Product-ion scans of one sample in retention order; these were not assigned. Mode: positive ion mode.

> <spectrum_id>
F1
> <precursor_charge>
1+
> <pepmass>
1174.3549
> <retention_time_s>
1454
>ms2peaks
163.0606[4]
207.0688[7]
223.0638[7]
237.0793[100]
281.0505[5]
311.1006[3]

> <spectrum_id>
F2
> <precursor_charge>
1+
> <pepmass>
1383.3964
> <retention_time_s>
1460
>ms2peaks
281.0611[18]
324.9642[22]
355.0568[48]
356.0764[21]
429.0013[40]
430.5010[27]
503.0475[43]
503.9871[17]
827.9777[15]
851.8553[25]
1214.4750[24]
1326.4635[22]
1333.6655[19]
1334.7858[59]
1335.4207[100]
1340.2932[17]
1348.8763[28]
1349.5059[27]

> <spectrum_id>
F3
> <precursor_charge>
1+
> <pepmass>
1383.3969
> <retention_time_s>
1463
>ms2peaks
340.7763[16]
355.1366[47]
429.1826[33]
430.2197[12]
751.5532[15]
760.5959[13]
837.7725[11]
1063.0247[30]
1064.2877[12]
1074.0240[12]
1096.0084[13]
1265.3473[13]
1319.9069[18]
1323.1747[12]
1333.6444[100]
1334.4579[41]
1348.3950[31]
1366.1351[20]

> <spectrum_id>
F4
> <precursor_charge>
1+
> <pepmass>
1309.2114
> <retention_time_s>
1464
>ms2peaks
1027.1064[3]
1100.0323[3]
1101.1406[13]
1115.2264[8]
1187.3320[4]
1188.3365[9]
1189.1035[51]
1203.0170[4]
1277.0155[100]
1293.1211[22]

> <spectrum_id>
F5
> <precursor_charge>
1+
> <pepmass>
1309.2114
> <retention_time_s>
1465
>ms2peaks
1025.9617[6]
1098.9403[6]
1099.9880[18]
1114.1179[10]
1187.3347[23]
1188.0469[62]
1202.1572[5]
1275.4816[22]
1276.1177[100]
1290.9292[5]
1292.0638[26]

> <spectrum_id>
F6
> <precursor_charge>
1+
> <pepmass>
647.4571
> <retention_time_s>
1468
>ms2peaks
147.1172[1]
189.1642[1]
291.1149[1]
347.1778[6]
348.1811[1]
385.2300[2]
403.2407[2]
441.2927[15]
442.2957[4]
591.3972[4]
592.4009[1]
647.4594[100]

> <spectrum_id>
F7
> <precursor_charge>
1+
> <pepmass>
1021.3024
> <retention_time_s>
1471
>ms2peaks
601.7432[17]
602.6126[30]
662.6036[18]
768.0081[16]
851.7310[100]
878.8003[33]
879.7455[21]
930.5900[18]
936.7320[58]
937.7767[54]
941.0159[29]
961.5369[42]
962.5236[22]
963.8521[29]
979.4492[26]
986.6805[22]
1003.9326[25]
1004.8356[16]

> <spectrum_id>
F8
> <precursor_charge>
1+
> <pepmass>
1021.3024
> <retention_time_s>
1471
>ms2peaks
308.3817[22]
402.3972[24]
404.1532[25]
641.7491[23]
653.5256[21]
663.4659[36]
710.5505[28]
742.8720[20]
851.6703[80]
878.7572[100]
900.8310[31]
935.7499[19]
936.6697[93]
960.7541[38]
962.7153[61]
963.8649[23]
984.3127[41]
1001.7259[22]

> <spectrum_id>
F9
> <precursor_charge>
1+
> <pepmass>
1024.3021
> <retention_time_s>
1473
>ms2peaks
602.4041[40]
745.7443[38]
835.8132[39]
837.9210[45]
853.8405[63]
878.7083[89]
879.7739[100]
880.7473[38]
909.1447[45]
938.6453[80]
939.7140[41]
951.8738[40]
964.0436[88]
965.0817[62]
966.9626[46]
994.3491[48]
996.3353[49]
1005.9232[47]

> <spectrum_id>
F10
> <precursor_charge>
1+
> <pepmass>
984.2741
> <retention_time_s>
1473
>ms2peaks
147.0656[54]
149.0450[71]
207.0320[36]
221.0843[90]
222.0844[41]
223.0806[29]
225.0426[49]
281.0510[100]
282.0512[47]
283.0483[50]
299.0616[45]
341.0174[76]
342.0174[56]
343.0157[69]
355.0696[51]
356.0706[50]
357.0672[56]
415.0361[24]

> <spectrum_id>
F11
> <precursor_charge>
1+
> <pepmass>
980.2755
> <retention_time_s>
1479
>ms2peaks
147.0657[35]
149.0448[60]
207.0322[29]
221.0843[82]
225.0430[37]
239.0951[17]
266.9993[21]
281.0511[100]
282.0515[25]
285.0098[20]
299.0617[44]
341.0177[90]
342.0179[32]
355.0702[64]
356.0703[22]
359.0286[33]
400.9858[17]
415.0367[32]

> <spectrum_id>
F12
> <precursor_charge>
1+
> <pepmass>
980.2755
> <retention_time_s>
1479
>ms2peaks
147.0657[29]
149.0449[48]
207.0324[24]
221.0845[85]
225.0431[34]
239.0949[14]
266.9987[22]
281.0512[100]
285.0099[18]
299.0620[45]
326.9663[14]
341.0180[91]
344.9765[10]
355.0702[67]
359.0286[40]
400.9854[16]
415.0372[35]
429.0889[22]

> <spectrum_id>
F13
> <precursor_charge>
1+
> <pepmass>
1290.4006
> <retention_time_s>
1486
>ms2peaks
680.4727[26]
683.9301[31]
880.0541[43]
929.1300[29]
937.5611[32]
961.7742[33]
1121.3236[32]
1173.9225[46]
1174.9181[24]
1203.3240[29]
1207.0562[39]
1231.1396[36]
1233.1078[54]
1236.9636[56]
1255.1393[49]
1273.0505[100]
1274.1163[35]
1275.3730[31]

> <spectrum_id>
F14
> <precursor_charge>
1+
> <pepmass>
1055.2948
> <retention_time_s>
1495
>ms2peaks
266.9404[17]
281.0020[47]
282.0543[15]
283.0365[17]
340.9832[19]
341.9386[10]
343.0277[8]
355.0285[100]
356.0110[43]
357.0474[44]
429.0294[41]
430.0492[22]
431.0573[28]
503.1226[30]
504.0812[20]
505.0870[25]
1038.6168[9]
1039.3818[17]

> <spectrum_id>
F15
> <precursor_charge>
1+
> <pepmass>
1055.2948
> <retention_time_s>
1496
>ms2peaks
266.9919[13]
281.0581[40]
282.0575[16]
299.0407[7]
324.9796[5]
340.9926[19]
342.0082[10]
355.0859[100]
356.0750[53]
415.0443[8]
416.0281[5]
429.0786[41]
430.0881[30]
503.1201[31]
504.1283[28]
577.1391[5]
578.1429[5]
1038.1718[13]

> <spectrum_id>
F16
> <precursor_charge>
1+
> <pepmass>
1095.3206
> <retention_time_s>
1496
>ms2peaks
599.0418[27]
631.0099[14]
633.4506[20]
730.7298[13]
759.4431[30]
764.5865[16]
786.5787[57]
813.8833[37]
920.8076[23]
960.3995[15]
1036.2131[56]
1054.2800[23]
1060.2147[14]
1068.2815[35]
1076.0251[34]
1076.9596[41]
1077.9230[100]
1078.8544[44]

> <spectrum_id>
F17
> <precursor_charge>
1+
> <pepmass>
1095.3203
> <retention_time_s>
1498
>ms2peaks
488.3896[25]
619.4407[26]
704.7885[26]
785.6432[63]
812.6151[30]
813.6558[57]
814.7457[38]
818.8538[48]
1010.9819[25]
1012.5014[24]
1034.7711[38]
1035.9753[39]
1037.7344[30]
1052.7656[84]
1060.0171[24]
1075.9344[100]
1076.9183[65]
1077.7207[69]

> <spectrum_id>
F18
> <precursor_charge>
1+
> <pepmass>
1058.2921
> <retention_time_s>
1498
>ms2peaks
281.0794[41]
282.0016[24]
283.0580[39]
343.0054[17]
355.0654[100]
356.1096[57]
357.0273[94]
358.0025[34]
359.0488[17]
429.0200[30]
430.0623[38]
431.1033[54]
432.0473[17]
503.1353[21]
504.0725[21]
505.0693[36]
506.1619[26]
1041.0708[33]

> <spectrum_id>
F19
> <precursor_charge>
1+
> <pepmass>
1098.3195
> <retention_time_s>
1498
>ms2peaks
761.5395[18]
789.5459[20]
827.7117[19]
878.5529[11]
891.6492[30]
892.4685[23]
1039.1229[13]
1039.8859[34]
1041.0011[20]
1041.8073[11]
1052.5851[12]
1057.7147[13]
1062.5570[16]
1074.9513[25]
1075.8901[100]
1079.8210[46]
1083.6412[17]
1086.5316[12]

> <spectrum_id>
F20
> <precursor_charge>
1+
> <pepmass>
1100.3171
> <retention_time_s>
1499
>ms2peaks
519.7596[12]
644.8016[13]
661.3547[10]
683.4935[13]
743.0254[9]
877.0295[14]
967.9381[8]
969.8138[15]
1015.7198[11]
1026.1975[7]
1040.2117[17]
1040.8907[41]
1041.9644[25]
1074.8086[100]
1075.9277[28]
1078.0706[31]
1081.9067[18]
1083.6560[9]

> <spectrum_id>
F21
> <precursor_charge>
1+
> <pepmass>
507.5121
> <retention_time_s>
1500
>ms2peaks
415.4446[4]
433.4456[20]
453.4428[100]

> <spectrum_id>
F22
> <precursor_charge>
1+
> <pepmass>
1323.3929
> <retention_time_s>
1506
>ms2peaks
672.6976[29]
673.6770[27]
978.3382[3]
1051.3221[4]
1052.3180[10]
1272.2297[4]
1273.4990[26]
1274.3259[100]

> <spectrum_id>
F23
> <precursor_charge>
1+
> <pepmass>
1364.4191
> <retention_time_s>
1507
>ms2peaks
750.2394[15]
930.7876[17]
1033.0367[18]
1043.0520[20]
1128.3549[14]
1154.9342[18]
1163.1019[17]
1176.9170[16]
1233.3503[18]
1283.5262[31]
1298.0023[23]
1304.1178[30]
1305.4152[15]
1306.6102[29]
1307.5697[33]
1347.4977[57]
1348.1121[18]
1364.4192[100]

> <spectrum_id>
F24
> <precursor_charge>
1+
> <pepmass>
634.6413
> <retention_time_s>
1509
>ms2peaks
252.2690[14]
253.2724[13]
264.2688[100]
265.2719[99]
266.2828[21]
282.2794[25]
283.2825[26]
284.2900[4]
368.3890[11]
369.3924[5]
615.6274[6]
616.6383[16]
634.6437[4]

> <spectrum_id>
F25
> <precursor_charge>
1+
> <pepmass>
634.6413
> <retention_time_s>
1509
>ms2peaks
266.3028[11]
603.7254[18]
604.7154[5]
615.7971[100]
616.6102[44]

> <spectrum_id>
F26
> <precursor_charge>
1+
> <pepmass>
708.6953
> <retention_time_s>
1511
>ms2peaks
411.2889[7]
456.2651[3]
463.2853[3]
523.5140[7]
536.5339[5]
580.2346[4]
581.4587[9]
582.5040[3]
632.6503[65]
648.6669[5]
650.5915[100]
652.5873[6]
663.3384[19]
673.1089[11]
673.7680[4]
689.9243[3]
690.6442[24]
691.5421[29]

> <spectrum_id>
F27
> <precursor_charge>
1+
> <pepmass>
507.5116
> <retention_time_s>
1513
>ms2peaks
395.1859[3]
415.4258[4]
417.4555[3]
433.4123[20]
435.4483[3]
453.4536[100]
489.4684[4]

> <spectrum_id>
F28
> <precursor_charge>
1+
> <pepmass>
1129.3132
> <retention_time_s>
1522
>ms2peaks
267.0761[17]
281.0037[28]
282.1323[12]
283.1640[10]
341.0464[36]
341.9944[16]
342.9868[13]
355.0721[98]
356.0503[35]
357.0624[42]
429.0680[100]
430.1111[52]
431.1139[52]
503.0647[25]
504.1596[15]
505.1150[17]
727.6256[9]
1113.3027[24]

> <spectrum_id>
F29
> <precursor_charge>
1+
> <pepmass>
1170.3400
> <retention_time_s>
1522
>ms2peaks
873.6404[21]
1091.9567[31]
1110.7345[24]
1117.8397[14]
1119.0387[16]
1124.0858[41]
1129.4381[35]
1134.7317[56]
1136.9723[44]
1143.4285[29]
1153.1736[100]
1153.9855[13]

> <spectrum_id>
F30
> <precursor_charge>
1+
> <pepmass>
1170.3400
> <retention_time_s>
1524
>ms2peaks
532.2530[18]
727.3535[14]
777.3992[10]
806.8346[11]
887.8970[25]
900.5748[26]
937.9529[13]
1057.6405[26]
1066.2875[26]
1107.9531[17]
1113.8243[35]
1121.9849[35]
1128.7194[31]
1135.9377[8]
1147.7032[17]
1149.0754[15]
1152.7454[100]
1160.9437[12]

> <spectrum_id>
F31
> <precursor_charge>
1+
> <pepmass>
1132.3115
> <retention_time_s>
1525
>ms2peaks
281.1569[36]
282.0617[27]
283.0307[23]
340.9899[32]
342.1317[28]
343.0925[32]
355.0988[99]
356.1819[62]
357.1368[62]
358.1074[26]
429.1135[90]
430.1205[76]
431.0791[100]
432.1753[46]
433.1758[19]
504.1964[22]
505.2390[30]
1115.3575[37]

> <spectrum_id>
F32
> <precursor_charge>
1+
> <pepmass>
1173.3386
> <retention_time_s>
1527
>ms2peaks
838.6255[15]
873.6158[16]
891.5379[14]
917.8644[17]
920.5887[39]
921.7026[35]
937.7192[16]
945.8346[21]
1049.0587[17]
1055.2209[26]
1114.8732[20]
1123.7140[20]
1134.8278[29]
1139.4673[16]
1144.0554[18]
1154.7468[100]
1155.8408[67]
1163.5059[20]

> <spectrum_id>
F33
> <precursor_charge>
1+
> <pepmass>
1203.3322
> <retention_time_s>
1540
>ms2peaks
147.0657[36]
149.0448[56]
207.0321[35]
221.0841[85]
222.0847[18]
225.0433[50]
239.0957[15]
266.9982[23]
281.0511[100]
282.0515[27]
285.0091[23]
299.0618[43]
341.0179[83]
342.0173[29]
355.0696[71]
356.0707[25]
359.0278[37]
415.0349[19]

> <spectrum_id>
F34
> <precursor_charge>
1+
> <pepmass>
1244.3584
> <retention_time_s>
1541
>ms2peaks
610.4986[16]
628.5308[13]
827.7434[11]
896.8066[17]
1022.8303[15]
1087.7262[11]
1181.8560[12]
1189.0212[18]
1190.8573[10]
1192.3367[15]
1207.0121[13]
1209.0149[20]
1209.7300[17]
1225.1908[30]
1225.9791[15]
1227.0074[100]
1228.0549[73]
1230.6240[12]

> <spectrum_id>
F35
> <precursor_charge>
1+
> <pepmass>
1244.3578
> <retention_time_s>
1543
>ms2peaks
371.1703[12]
840.4141[4]
1082.5961[11]
1161.5883[6]
1183.1389[17]
1189.1938[6]
1192.3038[18]
1193.0240[17]
1193.7067[11]
1196.8142[9]
1201.3716[19]
1206.7965[16]
1212.6208[9]
1213.7860[35]
1225.9849[71]
1226.8707[100]
1227.7561[8]

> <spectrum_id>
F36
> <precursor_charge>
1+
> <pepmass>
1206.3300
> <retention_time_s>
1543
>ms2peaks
281.0300[54]
283.0714[37]
340.9915[36]
342.0693[22]
343.0741[26]
355.0736[75]
356.0421[41]
357.0441[71]
429.0543[75]
430.0789[59]
431.0695[100]
432.0719[30]
433.1638[27]
503.0815[37]
504.1097[31]
505.1218[57]
506.1859[33]
1189.2494[31]

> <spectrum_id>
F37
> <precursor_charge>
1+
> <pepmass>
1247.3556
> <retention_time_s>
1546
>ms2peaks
621.4525[15]
924.4156[15]
936.6231[35]
968.2515[15]
1040.6952[37]
1114.7627[48]
1147.8160[21]
1161.8668[19]
1189.0513[18]
1208.0848[28]
1208.8883[70]
1209.8959[35]
1210.8864[41]
1212.6888[27]
1213.8997[32]
1224.8396[26]
1226.8766[37]
1229.6547[100]

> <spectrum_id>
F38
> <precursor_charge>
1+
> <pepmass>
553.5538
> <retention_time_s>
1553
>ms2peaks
96.0819[27]
99.9076[31]
120.0960[32]
138.9274[31]
146.0576[34]
198.8918[33]
212.1208[36]
248.0547[28]
270.3167[30]
313.1779[71]
332.3040[37]
360.2907[29]
391.3588[70]
407.3391[30]
462.1237[31]
553.5487[100]

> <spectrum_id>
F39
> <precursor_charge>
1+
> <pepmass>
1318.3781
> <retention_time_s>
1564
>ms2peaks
662.5071[20]
709.8092[14]
810.0897[13]
992.9980[14]
998.7258[8]
1005.5760[15]
1132.5255[13]
1164.7222[15]
1186.8734[22]
1228.4874[12]
1258.0319[24]
1268.8575[21]
1269.9517[11]
1277.4894[11]
1282.8628[14]
1299.9357[100]
1301.1744[18]
1310.4540[10]

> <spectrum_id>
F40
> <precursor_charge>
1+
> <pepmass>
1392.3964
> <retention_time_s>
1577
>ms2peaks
491.8985[9]
751.6326[12]
943.2996[21]
950.9265[12]
1047.4767[19]
1079.9642[17]
1173.0573[20]
1223.3905[16]
1298.0577[21]
1345.5591[14]
1347.3003[16]
1349.0448[23]
1356.2369[29]
1356.8928[28]
1369.5471[14]
1374.0649[16]
1375.0887[100]
1376.1759[79]

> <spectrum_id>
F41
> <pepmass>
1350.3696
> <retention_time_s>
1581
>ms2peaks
281.0090[22]
295.0392[3]
324.9293[14]
326.9690[10]
340.9946[40]
355.0270[85]
359.0435[5]
369.1125[7]
415.1140[7]
429.0564[100]
503.0573[45]
577.0909[6]

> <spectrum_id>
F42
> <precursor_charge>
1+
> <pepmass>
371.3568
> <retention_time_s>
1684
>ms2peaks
135.1126[39]
147.1390[34]
161.1623[42]
162.1355[34]
189.1513[30]
190.1551[33]
203.2101[31]
204.2012[34]
216.1910[45]
230.1912[39]
234.2166[43]
243.2503[51]
244.2054[100]
258.2144[65]
259.2316[35]
260.2387[67]
274.2552[56]
288.2711[60]

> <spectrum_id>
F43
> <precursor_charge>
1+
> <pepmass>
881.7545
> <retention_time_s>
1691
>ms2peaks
577.5430[4]
579.5203[2]
597.5419[9]
599.5190[40]
600.4489[1]
601.5180[6]
603.5312[3]
625.5244[36]
627.5147[2]
881.7474[100]

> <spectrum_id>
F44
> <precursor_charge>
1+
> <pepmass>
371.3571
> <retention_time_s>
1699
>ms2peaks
203.2501[28]
204.2466[34]
206.2496[20]
215.2338[28]
216.2231[45]
230.2460[34]
233.2959[23]
243.2712[50]
244.2595[100]
248.2651[24]
257.3206[29]
258.2855[62]
259.2906[32]
260.2825[73]
274.2780[56]
286.2616[20]
288.2930[59]
314.3000[26]

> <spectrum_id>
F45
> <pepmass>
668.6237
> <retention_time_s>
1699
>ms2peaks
258.2881[3]
369.3390[40]
370.3203[100]
371.3847[68]
651.2216[11]

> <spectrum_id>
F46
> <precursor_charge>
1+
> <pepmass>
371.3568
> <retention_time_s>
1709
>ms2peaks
135.1083[37]
147.1416[35]
161.1839[43]
162.1540[38]
175.1568[33]
190.1678[36]
203.2325[31]
204.2079[37]
216.1950[43]
230.1789[35]
234.2265[43]
243.2158[55]
244.2219[100]
258.2284[74]
259.2368[34]
260.2546[72]
274.2523[55]
288.2509[62]

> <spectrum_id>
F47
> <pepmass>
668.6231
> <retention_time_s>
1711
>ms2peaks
191.1509[5]
244.2748[4]
283.2537[7]
311.3321[8]
339.3448[4]
369.3114[46]
370.3837[100]
371.3092[74]
416.9616[4]
440.3955[4]
524.6514[4]
610.4265[4]
633.5663[10]
650.3883[9]
651.5833[21]
660.2236[4]

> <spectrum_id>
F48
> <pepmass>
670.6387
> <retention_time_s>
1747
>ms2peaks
257.2644[10]
262.9596[11]
303.2207[15]
311.2609[8]
369.3494[22]
370.2949[91]
371.3275[100]
425.2968[9]
509.3436[9]
555.4936[8]
612.4516[12]
614.1562[13]
624.4626[13]
635.5191[8]
652.5579[47]
653.5533[69]
657.0232[8]
665.0508[13]

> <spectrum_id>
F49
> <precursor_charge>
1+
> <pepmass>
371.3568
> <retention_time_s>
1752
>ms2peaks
135.1476[31]
147.1029[30]
149.1512[31]
161.1520[39]
162.1600[36]
175.1786[29]
190.2075[34]
204.2035[38]
216.1759[41]
230.1930[32]
234.2388[38]
243.2361[48]
244.2272[100]
258.2366[60]
259.2575[31]
260.2627[68]
274.2378[48]
288.2870[55]

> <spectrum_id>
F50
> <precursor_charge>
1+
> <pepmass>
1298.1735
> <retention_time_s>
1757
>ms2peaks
144.1097[100]
166.0565[57]
174.8128[55]
199.2551[54]
238.2268[54]
331.1351[49]
338.8273[58]
339.3574[52]
350.9426[50]
398.4629[57]
416.8795[56]
491.6538[52]
537.3439[57]
592.7751[62]
746.4868[68]
928.4066[63]
1033.9235[49]
1278.9547[63]

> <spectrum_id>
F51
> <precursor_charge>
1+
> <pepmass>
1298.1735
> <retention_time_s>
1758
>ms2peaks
964.1279[17]
1015.8922[13]
1043.8037[15]
1044.8735[47]
1045.8839[32]
1156.0537[22]
1165.0200[14]
1166.2335[47]
1240.1089[42]
1250.4830[15]
1267.3240[42]
1268.2094[18]
1269.3658[15]
1279.0764[100]
1279.9260[55]
1281.0760[79]
1282.1749[76]

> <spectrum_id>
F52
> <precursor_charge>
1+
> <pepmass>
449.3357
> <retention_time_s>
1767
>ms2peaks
85.0582[35]
99.0892[15]
100.1290[12]
141.0781[75]
142.0988[68]
143.1608[18]
149.0353[10]
289.1810[38]
290.1862[80]
291.1941[100]
293.0636[10]
308.1899[32]
309.2465[29]
389.2063[19]
390.9938[27]
391.9521[9]
393.0861[12]
431.3946[36]

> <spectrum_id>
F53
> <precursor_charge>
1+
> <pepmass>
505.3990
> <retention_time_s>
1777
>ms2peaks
251.8385[13]
253.0577[22]
329.2654[21]
365.1260[18]
389.2423[17]
420.1554[14]
437.1685[16]
445.1330[73]
446.0724[13]
447.1206[56]
448.2232[17]
463.1794[13]
469.3645[18]
475.4243[17]
486.4883[16]
487.4316[94]
488.4181[48]
497.0050[100]

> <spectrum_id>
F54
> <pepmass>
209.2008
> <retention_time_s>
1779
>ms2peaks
100.0944[4]
139.1022[22]
149.0116[100]
153.1725[4]
166.2036[5]
167.1040[48]
182.2321[22]
190.9801[86]

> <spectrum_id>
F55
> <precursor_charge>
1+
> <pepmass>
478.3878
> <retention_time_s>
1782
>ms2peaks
97.0659[4]
118.0317[4]
128.9532[6]
147.0002[5]
161.9105[5]
164.0428[5]
167.9935[100]
189.9627[4]
216.9806[4]
255.8316[5]
272.1532[5]
276.9326[5]
279.2373[5]
380.4273[5]
391.7324[4]
393.9227[5]
444.9461[5]
460.2345[10]

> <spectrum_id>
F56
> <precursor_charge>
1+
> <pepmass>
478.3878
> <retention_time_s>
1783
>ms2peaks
168.0108[15]
263.0351[6]
347.3231[9]
362.1375[6]
363.0834[7]
392.9803[5]
394.0428[11]
418.1791[18]
420.4198[25]
433.2382[10]
434.2616[6]
436.2104[5]
442.3094[6]
446.3174[12]
447.3301[10]
460.2519[100]
461.3287[32]
478.3934[42]

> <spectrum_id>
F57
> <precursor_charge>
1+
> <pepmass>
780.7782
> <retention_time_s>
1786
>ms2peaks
311.3211[11]
325.3143[7]
339.3415[45]
353.3431[13]
367.3509[65]
381.3928[12]
395.4067[68]
409.4473[11]
423.4599[79]
437.4390[17]
451.4840[100]
465.4904[18]
479.5016[65]
493.5481[11]
507.5260[17]
721.5903[3]
763.5115[8]

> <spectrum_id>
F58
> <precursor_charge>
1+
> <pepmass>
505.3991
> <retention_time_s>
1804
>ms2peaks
377.2401[10]
387.1105[18]
388.9681[15]
393.0068[16]
419.9501[13]
423.2001[19]
445.1606[50]
446.1242[14]
447.2384[44]
447.9971[12]
461.1465[20]
463.1758[10]
469.1929[17]
486.7209[18]
487.4938[57]
488.3427[44]
489.0177[10]
496.9799[100]

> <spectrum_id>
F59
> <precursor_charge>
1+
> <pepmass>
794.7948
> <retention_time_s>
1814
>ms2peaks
325.2649[26]
339.3761[14]
353.3274[61]
367.4253[13]
381.3197[33]
395.3269[9]
409.3810[24]
423.4034[25]
437.3857[19]
451.5095[58]
465.4478[21]
479.4671[100]
493.4691[20]
507.4835[42]
521.5038[6]
535.5178[5]
777.7067[4]

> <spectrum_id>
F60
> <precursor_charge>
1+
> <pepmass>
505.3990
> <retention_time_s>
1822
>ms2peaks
362.2464[11]
363.0748[11]
387.0548[31]
389.1953[18]
393.2508[12]
419.9476[16]
420.9120[33]
423.0588[24]
445.2224[53]
445.9901[16]
447.1718[57]
448.1232[18]
449.4347[12]
486.4273[20]
487.3796[58]
488.2602[39]
496.8272[100]
497.6039[19]

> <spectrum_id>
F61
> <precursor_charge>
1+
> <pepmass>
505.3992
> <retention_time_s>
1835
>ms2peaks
253.1514[18]
281.1375[12]
329.3501[18]
386.9586[18]
389.1062[23]
420.0359[30]
423.1621[12]
431.4489[12]
436.9164[21]
445.1997[55]
447.0056[47]
447.9323[16]
469.4466[14]
486.7063[15]
487.5273[96]
488.5247[19]
496.8364[100]
497.4813[43]

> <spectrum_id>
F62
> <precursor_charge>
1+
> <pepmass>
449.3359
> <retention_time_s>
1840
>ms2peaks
100.0792[7]
141.0626[62]
142.0916[41]
143.1445[15]
289.1910[24]
290.1401[56]
291.1120[47]
301.1692[8]
308.1693[13]
309.2193[13]
381.0808[6]
389.2375[12]
391.0868[16]
393.1525[11]
404.3398[6]
431.2193[27]
432.2514[7]
449.3400[100]

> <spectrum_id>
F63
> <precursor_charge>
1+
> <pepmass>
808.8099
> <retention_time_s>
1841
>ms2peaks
311.3880[3]
339.3145[29]
353.3172[16]
367.3416[59]
381.3293[7]
395.3837[41]
423.4057[78]
437.4824[6]
451.4583[84]
465.4918[15]
479.5060[100]
493.4991[23]
507.5191[48]
521.6281[4]
535.6523[5]
749.6604[5]
790.8322[6]
791.7567[4]

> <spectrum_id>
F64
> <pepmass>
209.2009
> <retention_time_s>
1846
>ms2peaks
139.1259[20]
149.0327[100]
153.1187[4]
167.0729[54]
182.2061[23]
191.0268[94]

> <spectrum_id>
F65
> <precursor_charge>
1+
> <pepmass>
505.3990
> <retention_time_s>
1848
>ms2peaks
226.9597[16]
249.2961[24]
253.1708[33]
352.4182[13]
387.0562[19]
393.1390[17]
420.8141[47]
423.1886[22]
436.9709[24]
445.2242[62]
446.4124[24]
447.2290[100]
461.2138[13]
473.3822[14]
487.3528[99]
488.4130[31]
496.8324[96]
497.4606[92]

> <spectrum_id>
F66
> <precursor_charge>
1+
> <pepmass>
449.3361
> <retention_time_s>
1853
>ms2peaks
85.0883[21]
99.1076[17]
141.1407[50]
142.1004[42]
289.1411[14]
290.1710[51]
291.2125[56]
307.1871[8]
308.3414[10]
309.1669[16]
337.2540[8]
364.1115[10]
389.0794[11]
391.1844[25]
405.0650[8]
431.2216[25]
432.3596[8]
449.3306[100]

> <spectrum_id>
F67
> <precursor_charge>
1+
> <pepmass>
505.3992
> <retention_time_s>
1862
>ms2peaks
253.0428[7]
294.3573[6]
370.0531[6]
384.8501[6]
386.8666[7]
393.0468[6]
420.9279[8]
422.9578[16]
429.2451[9]
433.1753[8]
445.1776[24]
446.2942[13]
447.2823[26]
462.9816[10]
464.2029[5]
487.3820[70]
488.4365[18]
496.9227[100]

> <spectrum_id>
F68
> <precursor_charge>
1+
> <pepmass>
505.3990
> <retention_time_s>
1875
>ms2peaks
253.1298[8]
329.3914[8]
387.1371[7]
389.0170[14]
390.0612[10]
419.1175[11]
420.0290[11]
420.9366[14]
445.0908[23]
446.0977[14]
446.7307[7]
447.3681[33]
460.3922[9]
469.4997[9]
486.4781[8]
487.4400[62]
497.0447[100]
497.9172[8]

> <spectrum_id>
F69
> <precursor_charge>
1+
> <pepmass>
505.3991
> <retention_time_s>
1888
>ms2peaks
253.0386[12]
329.1901[41]
387.1510[14]
389.9740[14]
417.3722[18]
419.9532[34]
420.9291[24]
423.0313[13]
445.2963[55]
447.2548[65]
448.0395[33]
474.9703[15]
486.6521[36]
487.4317[84]
488.4034[17]
496.2918[41]
496.8961[100]
497.5399[59]

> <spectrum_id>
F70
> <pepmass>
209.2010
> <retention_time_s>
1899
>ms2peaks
100.0883[5]
139.1604[22]
149.0145[100]
153.0811[3]
166.9815[59]
182.1742[24]
190.9856[89]

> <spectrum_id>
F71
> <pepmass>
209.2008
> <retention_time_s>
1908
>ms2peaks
139.0920[28]
149.0024[100]
167.0320[54]
182.1987[25]
191.0261[90]

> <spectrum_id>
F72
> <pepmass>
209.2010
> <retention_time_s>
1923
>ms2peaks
139.1369[23]
149.0209[100]
153.1004[4]
167.0424[48]
191.0380[79]

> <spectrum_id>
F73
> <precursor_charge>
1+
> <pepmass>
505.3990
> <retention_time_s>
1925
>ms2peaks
253.0157[15]
387.9528[9]
388.8949[9]
419.9767[30]
420.9715[14]
434.7234[8]
440.9129[9]
445.3137[32]
446.3947[9]
447.1539[58]
448.0820[9]
469.0710[16]
486.4533[10]
487.4081[68]
488.4016[23]
496.9209[100]
497.7210[9]
499.4472[8]

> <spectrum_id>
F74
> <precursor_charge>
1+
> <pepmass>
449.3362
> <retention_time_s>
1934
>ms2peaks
85.0682[21]
86.0890[10]
141.1060[59]
142.0717[61]
143.1502[21]
289.1354[41]
290.1430[78]
291.1144[81]
308.2006[29]
309.2079[31]
363.9690[8]
389.0766[27]
390.0775[8]
391.1020[13]
393.0835[13]
431.3452[30]
432.0834[8]
449.3400[100]

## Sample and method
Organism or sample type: Homo sapiens
Sample: material: plasma; extract: modified Folch chloroform/methanol; method: LC-MS positive mode, Orbitrap Velos, CSH column
Project: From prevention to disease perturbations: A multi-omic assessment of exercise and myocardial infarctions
